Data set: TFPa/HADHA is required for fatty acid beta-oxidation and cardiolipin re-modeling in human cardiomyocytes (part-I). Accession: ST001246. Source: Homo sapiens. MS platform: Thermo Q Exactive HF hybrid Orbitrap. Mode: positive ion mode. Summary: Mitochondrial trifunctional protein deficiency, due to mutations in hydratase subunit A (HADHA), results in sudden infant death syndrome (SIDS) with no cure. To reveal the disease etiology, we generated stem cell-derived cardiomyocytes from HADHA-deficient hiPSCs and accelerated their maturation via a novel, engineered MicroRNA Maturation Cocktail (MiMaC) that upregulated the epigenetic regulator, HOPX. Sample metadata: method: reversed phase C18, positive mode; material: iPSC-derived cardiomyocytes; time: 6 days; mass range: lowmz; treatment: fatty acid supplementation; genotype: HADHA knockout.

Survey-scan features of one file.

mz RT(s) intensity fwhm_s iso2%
1025.4798 252 1.9e5 3 -
367.3357 252 2.9e5 2 -
1054.4229 252 2.6e5 4 -
876.4629 252 1.9e5 3 -
935.7518 253 6.9e5 3 -
495.3444 253 2.5e5 3 -
900.4137 253 2.1e5 3 -
798.5655 253 2.0e5 3 -
755.5187 253 1.6e6 3 18
544.4935 253 2.3e5 3 -
1024.4778 253 2.0e5 4 -
502.4461 254 8.0e5 4 -
135.0837 254 4.2e5 10 -
811.4821 254 2.3e5 3 -
558.5085 254 2.1e5 2 -
817.4961 254 1.2e6 3 -
469.3650 254 8.6e5 3 -
559.5193 254 7.8e5 3 -
818.5904 254 7.6e5 2 -
448.3906 254 6.1e5 3 -
492.4403 254 5.6e5 3 -
447.3467 254 5.6e5 16 -
281.1649 254 5.5e5 25 -
419.3153 254 2.7e5 10 -
646.7366 254 2.5e5 3 -
279.1768 254 2.1e5 14 -
156.1131 255 1.1e6 19 -
784.5849 255 8.6e5 3 18
383.3304 255 3.7e5 3 -
860.6365 255 3.3e5 2 -
854.5691 255 3.1e5 4 -
721.5850 255 2.3e5 3 -
130.1636 255 2.0e5 6 -
874.6517 255 1.9e5 3 -
856.3040 255 1.9e5 3 -
677.5594 255 4.3e5 4 -
427.3778 255 4.0e5 3 -
728.5225 255 1.6e6 4 -
444.4044 255 4.2e5 3 -
124.0870 255 3.7e5 77 -
